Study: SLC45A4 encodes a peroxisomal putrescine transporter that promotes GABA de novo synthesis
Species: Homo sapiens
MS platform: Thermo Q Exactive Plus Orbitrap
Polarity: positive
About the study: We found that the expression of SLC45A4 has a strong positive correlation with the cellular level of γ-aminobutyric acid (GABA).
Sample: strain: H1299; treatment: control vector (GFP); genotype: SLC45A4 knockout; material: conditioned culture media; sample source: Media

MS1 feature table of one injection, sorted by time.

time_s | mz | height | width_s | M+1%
771 | 175.001 | 1.6e5 | 42 | -
771 | 176.997 | 6.6e4 | 38 | -
772 | 157.975 | 6.4e4 | 56 | -
772 | 75.101 | 4.3e4 | 53 | -
772 | 178.881 | 5.2e4 | 26 | -
774 | 231.084 | 8.6e4 | 215 | -
777 | 202.994 | 8.0e4 | 62 | -
777 | 167.049 | 6.0e4 | 42 | -
777 | 184.046 | 4.7e4 | 25 | -
777 | 105.043 | 6.4e4 | 369 | -
779 | 157.170 | 5.4e4 | 47 | -
779 | 222.005 | 1.0e5 | 52 | -
779 | 166.052 | 4.9e4 | 27 | -
779 | 151.087 | 4.5e4 | 31 | -
780 | 280.954 | 7.7e4 | 49 | -
780 | 241.148 | 4.5e4 | 80 | -
780 | 245.100 | 4.3e4 | 17 | -
780 | 342.177 | 4.3e4 | 24 | -
780 | 261.131 | 4.2e4 | 40 | -
780 | 262.982 | 5.9e4 | 45 | -
780 | 230.917 | 4.8e4 | 20 | -
781 | 206.078 | 5.3e4 | 36 | -
781 | 182.032 | 4.6e4 | 46 | -
781 | 239.978 | 4.4e4 | 21 | -
781 | 196.155 | 4.3e4 | 4 | -
781 | 89.055 | 5.7e4 | 291 | -
781 | 266.174 | 4.3e4 | 5 | -
782 | 247.004 | 5.5e4 | 31 | -
782 | 252.171 | 5.2e4 | 216 | -
782 | 267.144 | 5.2e4 | 118 | -
782 | 244.166 | 4.9e4 | 20 | -
783 | 120.102 | 4.6e4 | 54 | -
783 | 119.086 | 5.3e4 | 11 | -
784 | 191.092 | 4.2e4 | 15 | -
784 | 76.076 | 4.6e4 | 47 | -
784 | 93.022 | 4.3e4 | 26 | -
784 | 183.077 | 4.5e4 | 2 | -
785 | 119.086 | 4.7e4 | 5 | -
785 | 298.150 | 5.7e4 | 64 | -
786 | 240.885 | 5.4e4 | 6 | -
786 | 163.907 | 4.2e4 | 4 | -
787 | 250.025 | 4.8e4 | 93 | -
787 | 414.270 | 4.5e4 | 7 | -
787 | 131.082 | 4.5e4 | 84 | -
787 | 204.123 | 4.4e4 | 35 | -
787 | 240.108 | 4.3e4 | 14 | -
789 | 200.989 | 5.3e4 | 17 | -
789 | 158.067 | 5.9e4 | 110 | -
789 | 143.082 | 4.7e4 | 77 | -
790 | 146.093 | 5.4e4 | 70 | -
790 | 159.113 | 4.7e4 | 287 | -
790 | 205.143 | 4.4e4 | 49 | -
790 | 84.045 | 4.6e4 | 20 | -
791 | 111.017 | 4.9e4 | 51 | -
792 | 371.252 | 4.3e4 | 7 | -
792 | 611.944 | 7.4e4 | 2 | -
792 | 183.113 | 4.3e4 | 13 | -
793 | 179.118 | 5.1e4 | 139 | -
793 | 158.056 | 4.6e4 | 28 | -
793 | 429.275 | 4.4e4 | 3 | -
793 | 227.089 | 4.3e4 | 14 | -
793 | 160.097 | 5.6e4 | 140 | -
793 | 240.885 | 4.3e4 | 5 | -
794 | 327.201 | 4.5e4 | 3 | -
794 | 503.331 | 4.9e4 | 21 | -
795 | 564.360 | 5.4e4 | 9 | -
795 | 157.050 | 4.7e4 | 64 | -
795 | 224.150 | 4.6e4 | 151 | -
796 | 257.933 | 1.1e5 | 14 | -
796 | 433.284 | 4.6e4 | 16 | -
797 | 134.967 | 1.1e5 | 240 | -
798 | 112.076 | 4.2e4 | 17 | -
798 | 278.212 | 4.8e4 | 75 | -
798 | 153.103 | 4.8e4 | 94 | -
800 | 175.108 | 5.0e4 | 134 | -
800 | 98.061 | 4.5e4 | 74 | -
800 | 130.050 | 6.7e4 | 58 | -
800 | 328.212 | 4.6e4 | 57 | -
803 | 310.222 | 4.3e4 | 12 | -
803 | 395.239 | 4.2e4 | 6 | -
803 | 142.087 | 4.4e4 | 24 | -
804 | 120.066 | 6.1e4 | 86 | -
804 | 280.175 | 4.3e4 | 21 | -
804 | 227.212 | 4.5e4 | 67 | -
804 | 371.252 | 4.5e4 | 16 | -
804 | 446.260 | 4.3e4 | 5 | -
805 | 142.939 | 1.1e5 | 30 | -
805 | 451.289 | 4.3e4 | 8 | -
805 | 241.148 | 4.2e4 | 7 | -
806 | 169.086 | 4.5e4 | 6 | -
806 | 262.165 | 4.2e4 | 43 | -
807 | 169.002 | 4.2e4 | 5 | -
807 | 151.087 | 4.5e4 | 11 | -
807 | 179.128 | 4.2e4 | 30 | -
807 | 309.218 | 4.2e4 | 16 | -
808 | 184.097 | 4.2e4 | 18 | -
808 | 240.131 | 5.2e4 | 144 | -
808 | 155.107 | 4.2e4 | 4 | -
808 | 282.866 | 4.2e4 | 5 | -
809 | 198.186 | 5.1e4 | 91 | -
